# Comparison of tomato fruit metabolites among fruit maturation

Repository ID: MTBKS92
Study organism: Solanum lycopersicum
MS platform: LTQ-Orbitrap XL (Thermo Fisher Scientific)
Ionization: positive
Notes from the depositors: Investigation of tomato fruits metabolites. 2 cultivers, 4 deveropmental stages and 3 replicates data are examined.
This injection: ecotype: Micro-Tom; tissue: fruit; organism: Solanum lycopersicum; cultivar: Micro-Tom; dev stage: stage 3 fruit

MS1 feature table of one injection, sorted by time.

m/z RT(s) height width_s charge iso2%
638.214 57 8.5e4 13 - -
159.051 57 8.4e4 5 - -
683.143 57 7.9e4 6 - -
664.116 57 7.3e4 12 - -
123.047 57 6.6e4 10 - -
337.077 57 6.3e4 6 - -
577.734 57 5.9e4 16 - -
190.107 57 5.9e4 5 - -
314.108 58 1.9e5 16 - -
279.048 58 1.6e5 23 - -
197.081 58 1.0e5 13 - -
282.082 58 8.0e4 6 - -
621.180 58 7.9e4 11 - -
473.105 58 7.6e4 7 - -
340.088 58 5.5e4 5 - -
577.642 58 5.1e4 11 3 -
381.132 58 4.8e4 10 - -
349.089 58 4.6e4 12 - -
599.058 59 2.5e5 17 1 -
381.092 59 2.3e5 13 - -
165.055 59 1.7e5 6 - -
128.071 59 8.6e4 43 - -
327.336 59 8.5e4 17 - -
669.154 59 7.5e4 8 - -
765.135 59 7.1e4 9 - -
381.115 59 6.3e4 11 - -
261.009 59 4.7e4 17 - -
779.122 59 4.6e4 8 - -
578.014 59 4.5e4 9 - -
268.946 60 3.1e5 12 - -
395.067 60 2.8e5 15 - -
953.179 60 1.8e5 11 1 -
386.026 60 1.6e5 13 - -
304.150 60 1.4e5 10 - -
803.090 60 1.3e5 8 - -
307.043 60 1.2e5 16 - -
655.097 60 1.2e5 12 - -
229.155 60 1.2e5 9 - -
546.135 60 1.2e5 8 - -
381.101 60 1.1e5 13 - -
198.760 60 1.1e5 8 - -
109.028 60 9.0e4 30 - -
787.104 60 8.0e4 9 - -
577.823 60 7.3e4 11 - -
140.071 60 6.0e4 15 - -
270.944 60 5.8e4 9 - -
443.095 60 5.3e4 8 - -
214.071 60 5.3e4 7 - -
244.022 60 5.0e4 12 - -
899.236 61 3.0e5 9 1 -
332.074 61 2.4e5 7 - -
346.047 61 1.5e5 11 - -
749.147 61 1.3e5 13 1 -
362.056 61 1.1e5 20 - -
276.108 61 8.8e4 14 - -
231.009 61 8.3e4 8 - -
631.148 61 7.9e4 19 - -
172.097 61 7.6e4 16 - -
577.862 61 7.1e4 12 - -
621.681 61 6.4e4 13 - -
575.130 61 6.3e4 11 - -
164.063 61 6.2e4 15 - -
198.012 61 5.8e4 24 - -
230.102 61 5.2e4 24 - -
200.032 61 4.9e4 10 - -
385.081 61 4.6e4 13 - -
577.912 61 4.5e4 7 - -
131.034 61 4.3e4 57 - -
146.081 63 1.9e5 24 - -
294.118 63 1.7e5 13 - -
256.030 63 7.1e4 13 - -
291.084 63 7.1e4 13 - -
181.071 63 7.0e4 18 - -
381.111 63 5.4e4 7 - -
577.685 63 5.3e4 9 - -
230.968 63 4.7e4 10 - -
128.042 63 4.6e4 25 - -
997.214 63 4.2e4 9 - -
685.240 64 1.2e5 14 - -
783.217 64 1.1e5 14 - -
523.187 64 9.5e4 8 - -
505.176 64 9.3e4 14 - -
931.186 64 8.1e4 13 - -
894.294 64 7.4e4 15 - -
577.877 64 6.9e4 26 - -
546.637 64 5.7e4 12 - -
1044.383 64 5.2e4 15 - -
383.568 64 4.6e4 14 - -
577.957 64 4.4e4 11 - -
702.266 65 2.3e5 12 1 -
259.081 65 1.3e5 19 - -
751.135 65 7.7e4 15 - -
479.079 65 6.8e4 14 2 -
554.124 65 5.9e4 17 - -
289.092 66 3.6e5 19 1 -
214.011 66 2.2e5 10 - -
522.203 66 1.7e5 19 - -
307.102 66 1.6e5 17 - -
552.177 66 1.5e5 13 1 -
441.100 66 7.8e4 17 - -
458.110 66 6.7e4 13 - -
505.007 66 5.9e4 14 - -
589.070 67 3.5e5 16 1 -
765.123 67 7.3e4 10 - -
287.052 67 6.4e4 12 - -
588.062 67 4.3e4 12 - -
619.044 69 1.8e5 14 1 -
277.092 69 1.2e5 16 - -
474.218 69 7.5e4 8 - -
398.053 69 6.5e4 14 - -
226.011 69 6.5e4 9 - -
417.062 69 4.9e4 11 - -
362.999 69 4.6e4 17 - -
446.975 69 4.5e4 11 - -
383.066 70 1.5e5 16 - -
302.039 70 1.5e5 17 - -
607.265 70 9.1e4 12 - -
603.072 70 8.5e4 13 - -
397.056 70 8.3e4 10 - -
113.023 70 7.5e4 37 - -
349.025 70 6.7e4 13 - -
315.048 70 6.2e4 11 - -
555.026 70 5.4e4 10 - -
607.080 70 5.0e4 11 - -
427.017 71 3.1e5 14 - -
325.043 71 1.6e5 10 - -
183.005 71 7.9e4 6 - -
369.011 71 5.5e4 8 - -
682.240 71 5.0e4 11 - -
206.026 71 4.3e4 16 - -
456.135 72 1.4e5 22 - -
175.060 72 9.3e4 6 - -
351.014 72 8.9e4 6 - -
229.975 72 6.1e4 6 - -
330.139 72 5.1e4 14 - -
569.044 72 4.5e4 8 - -
151.097 72 4.3e4 14 - -
308.001 74 2.8e5 16 - -
309.998 74 2.7e5 18 - -
379.038 74 2.1e5 19 - -
818.914 74 9.2e4 8 - -
141.959 74 8.5e4 8 - -
322.113 74 6.1e4 9 - -
428.037 74 5.3e4 22 - -
305.087 74 5.2e4 10 - -
189.076 74 5.0e4 12 - -
141.018 75 3.6e5 6 - -
810.415 75 3.1e5 11 2 -
662.214 75 2.2e5 6 1 -
287.980 75 1.6e5 12 - -
194.066 75 1.6e5 4 - -
422.986 75 1.6e5 4 - -
393.024 75 1.0e5 5 - -
391.036 75 7.7e4 5 - -
583.063 75 6.2e4 6 - -
198.759 75 5.6e4 17 - -
256.082 76 1.2e5 6 - -
492.192 76 5.3e4 9 - -
506.172 76 5.1e4 5 - -
210.097 76 4.6e4 6 - -
238.092 77 3.0e5 6 - -
195.088 77 2.7e5 66 - -
664.117 77 2.5e5 9 1 -
339.092 77 1.8e5 6 - -
324.059 77 1.7e5 6 - -
356.119 77 1.7e5 7 - -
427.100 77 1.5e5 10 - -
189.123 77 1.3e5 6 - -
410.074 77 1.1e5 10 - -
695.133 77 9.0e4 3 - -
126.055 77 5.5e4 26 - -
624.235 77 5.4e4 7 - -
577.810 77 4.7e4 9 - -
276.108 79 3.8e5 5 - -
222.097 79 3.6e5 5 - -
332.134 79 3.1e5 5 - -
139.003 79 2.7e5 6 - -
332.562 79 2.5e5 5 - -
136.062 79 2.3e5 6 - -
372.114 79 2.1e5 6 - -
309.088 79 2.0e5 5 - -
349.068 79 2.0e5 5 - -
263.087 79 1.7e5 5 - -
172.060 79 1.7e5 6 - -
104.053 79 1.7e5 5 - -
482.107 79 1.5e5 6 - -
470.144 79 1.3e5 5 - -
256.129 79 1.3e5 6 - -
123.047 79 1.3e5 6 - -
233.059 79 1.2e5 5 - -
160.060 79 1.1e5 6 - -
148.043 79 1.1e5 4 - -
274.092 79 9.4e4 4 - -
393.047 79 8.9e4 5 - -
247.092 79 8.4e4 5 - -
337.076 79 8.0e4 6 - -
218.102 79 7.8e4 5 - -
321.093 79 6.5e4 4 - -
233.113 79 6.5e4 7 - -
577.761 79 4.2e4 7 - -
250.038 80 3.9e5 5 - -
188.092 80 3.6e5 9 - -
206.066 80 3.1e5 5 - -
307.083 80 2.6e5 6 2 -
170.081 80 2.6e5 5 - -
120.066 80 2.5e5 5 - -
154.086 80 1.4e5 6 - -
144.066 80 1.4e5 6 - -
151.152 80 1.3e5 6 - -
192.087 80 1.2e5 5 - -
239.113 80 9.3e4 7 - -
144.102 80 8.2e4 5 - -
666.209 80 7.0e4 4 - -
245.113 80 6.2e4 5 - -
137.060 80 6.1e4 9 - -
152.071 80 4.9e4 7 - -
402.088 81 2.7e5 10 1 -
404.035 81 2.1e5 9 2 -
210.066 81 2.0e5 10 - -
631.008 81 1.8e5 13 1 -
193.038 81 1.1e5 9 - -
106.069 81 8.4e4 5 - -
198.762 81 7.9e4 9 - -
344.091 81 7.7e4 5 - -
173.140 81 7.3e4 5 - -
424.102 81 7.3e4 4 - -
594.115 81 6.3e4 7 - -
500.048 81 6.1e4 7 - -
142.638 81 5.0e4 5 - -
786.142 81 5.0e4 7 - -
407.043 81 4.7e4 11 - -
599.058 82 2.6e5 13 - -
343.123 82 1.9e5 12 - -
224.095 82 9.8e4 5 - -
338.075 82 8.8e4 5 - -
807.062 82 8.6e4 11 - -
601.047 82 8.0e4 11 - -
236.076 82 5.0e4 5 - -
650.215 82 4.8e4 5 - -
791.085 82 4.7e4 9 - -
540.613 82 4.2e4 11 - -
327.333 82 4.2e4 17 - -
615.035 83 3.3e5 11 1 -
325.113 83 2.3e5 14 1 -
437.104 83 2.0e5 5 - -
381.079 83 1.6e5 13 1 -
454.130 83 1.1e5 5 - -
436.985 83 6.6e4 14 - -
393.983 83 6.5e4 17 - -
430.056 83 6.3e4 5 - -
683.050 83 5.9e4 4 - -
105.055 85 2.9e5 5 - -
305.063 85 2.7e5 7 - -
267.107 85 2.2e5 7 - -
314.144 85 1.8e5 9 - -
315.048 85 6.9e4 12 - -
513.054 85 6.0e4 7 - -
212.008 86 1.6e5 13 2 -
225.043 86 1.5e5 8 - -
221.092 86 1.4e5 7 - -
402.161 86 1.1e5 8 - -
258.108 86 8.3e4 8 - -
476.161 86 5.9e4 9 - -
324.129 88 3.8e5 16 1 -
158.045 88 3.8e5 12 - -
322.107 88 1.4e5 12 - -
398.202 88 1.3e5 7 - -
631.198 88 1.2e5 28 1 -
214.011 88 1.1e5 8 - -
307.150 88 9.7e4 7 - -
200.055 88 7.7e4 7 - -
193.082 88 7.5e4 7 - -
619.044 88 6.9e4 12 - -
472.112 88 6.2e4 7 - -
236.999 88 4.4e4 41 - -
469.145 88 4.4e4 13 - -
214.071 89 2.0e5 7 - -
232.082 89 1.4e5 8 - -
132.105 89 1.4e5 15 - -
423.008 89 9.9e4 13 - -
220.082 89 6.6e4 11 - -
450.118 89 6.2e4 8 - -
302.039 89 5.7e4 11 - -
198.763 89 5.5e4 9 - -
300.192 89 4.8e4 7 - -
408.186 90 2.3e5 12 1 -
362.086 90 2.3e5 8 - -
132.100 90 2.2e5 6 - -
241.155 90 2.0e5 28 - -
136.076 90 1.7e5 6 - -
287.980 90 1.7e5 25 - -
427.017 90 1.2e5 24 - -
307.102 90 9.4e4 8 - -
458.166 90 7.9e4 6 - -
262.998 90 7.6e4 39 - -
374.108 90 7.3e4 8 - -
205.082 90 7.0e4 9 - -
603.072 90 6.3e4 11 - -
136.508 90 5.1e4 16 - -
176.092 92 2.8e5 8 1 -
474.218 92 2.2e5 11 1 -
170.045 92 1.6e5 9 - -
319.150 92 1.4e5 8 1 -
366.133 92 1.4e5 9 - -
704.225 92 9.0e4 10 1 -
342.139 92 7.7e4 12 - -
524.197 92 7.4e4 8 - -
226.011 92 7.3e4 9 - -
139.050 92 6.3e4 8 - -
176.128 92 5.0e4 6 - -
307.186 92 4.3e4 6 - -
206.102 93 2.2e5 10 1 -
166.072 93 8.2e4 9 - -
397.056 93 6.7e4 28 - -
456.207 93 4.2e4 6 - -
312.165 93 4.2e4 13 - -
276.108 94 2.5e5 10 1 -
328.125 94 2.1e5 9 - -
425.213 94 8.2e4 7 - -
332.074 94 7.6e4 9 - -
268.113 94 6.3e4 13 - -
268.081 94 4.8e4 9 - -
278.087 95 6.1e4 11 - -
206.026 95 5.0e4 20 - -
327.341 95 4.6e4 13 - -
561.215 97 7.9e4 6 - -
378.081 97 7.6e4 9 - -
384.223 98 1.6e5 11 1 -
414.176 98 9.8e4 14 - -
633.168 98 4.7e4 6 - -
268.109 99 2.5e5 11 1 100
268.098 99 2.3e5 10 - -
194.085 99 7.9e4 10 - -
268.117 99 6.5e4 8 - -
191.103 99 5.2e4 9 - -
268.123 99 5.0e4 9 - -
390.212 100 5.5e4 12 - -
187.155 101 9.7e4 9 - -
172.060 101 6.5e4 11 - -
551.196 101 6.3e4 11 - -
242.982 101 6.1e4 45 - -
140.034 101 4.9e4 9 - -
368.155 101 4.2e4 9 - -
190.071 103 2.7e5 9 1 -
233.113 103 1.3e5 10 - -
154.050 103 7.7e4 8 - -
302.087 103 5.4e4 10 - -
290.123 103 4.4e4 8 - -
193.034 104 2.0e5 34 1 -
426.009 104 4.5e4 29 - -
229.155 106 1.8e5 14 1 -
328.160 106 1.4e5 15 1 -
291.084 106 1.0e5 13 - -
149.081 106 5.5e4 17 - -
512.197 107 3.1e5 11 1 -
267.097 107 1.1e5 9 - -
460.194 107 6.1e4 11 - -
322.055 107 6.0e4 14 - -
285.096 107 5.8e4 11 - -
429.223 107 5.7e4 9 - -
778.263 107 5.6e4 8 - -
311.134 107 4.8e4 17 - -
327.334 107 4.5e4 11 - -
567.191 109 1.2e5 8 1 -
336.122 109 1.1e5 10 - -
680.224 109 5.3e4 10 - -
171.065 109 5.1e4 13 - -
439.144 109 4.5e4 11 - -
322.107 111 2.8e5 13 1 -
383.145 112 9.8e4 12 - -
284.134 112 6.0e4 16 - -
168.088 112 4.8e4 11 - -
614.229 114 1.3e5 12 1 -
378.139 114 4.8e4 15 - -
453.186 116 3.5e5 12 1 -
315.048 116 2.1e5 16 - -
299.074 116 7.0e4 14 - -
234.097 116 6.0e4 17 - -
360.129 116 5.3e4 15 - -
294.118 117 8.9e4 14 - -
322.150 119 1.9e5 16 1 -
380.155 119 9.3e4 16 1 -
116.071 119 6.1e4 18 - -
206.102 121 1.4e5 16 - -
282.021 121 6.6e4 159 - -
174.076 121 6.0e4 22 - -
346.113 121 4.2e4 14 - -
325.113 123 3.4e5 18 1 -
298.150 123 3.1e5 16 1 -
348.129 123 1.6e5 13 1 -
473.106 123 9.2e4 13 - -
184.060 125 3.1e5 15 1 -
180.087 125 2.4e5 108 - -
379.160 125 6.3e4 15 - -
199.097 127 1.1e5 20 - -
223.118 129 1.1e5 16 - -
217.107 129 7.6e4 17 - -
240.144 129 5.7e4 15 - -
140.034 129 5.0e4 18 - -
225.079 132 1.2e5 25 - -
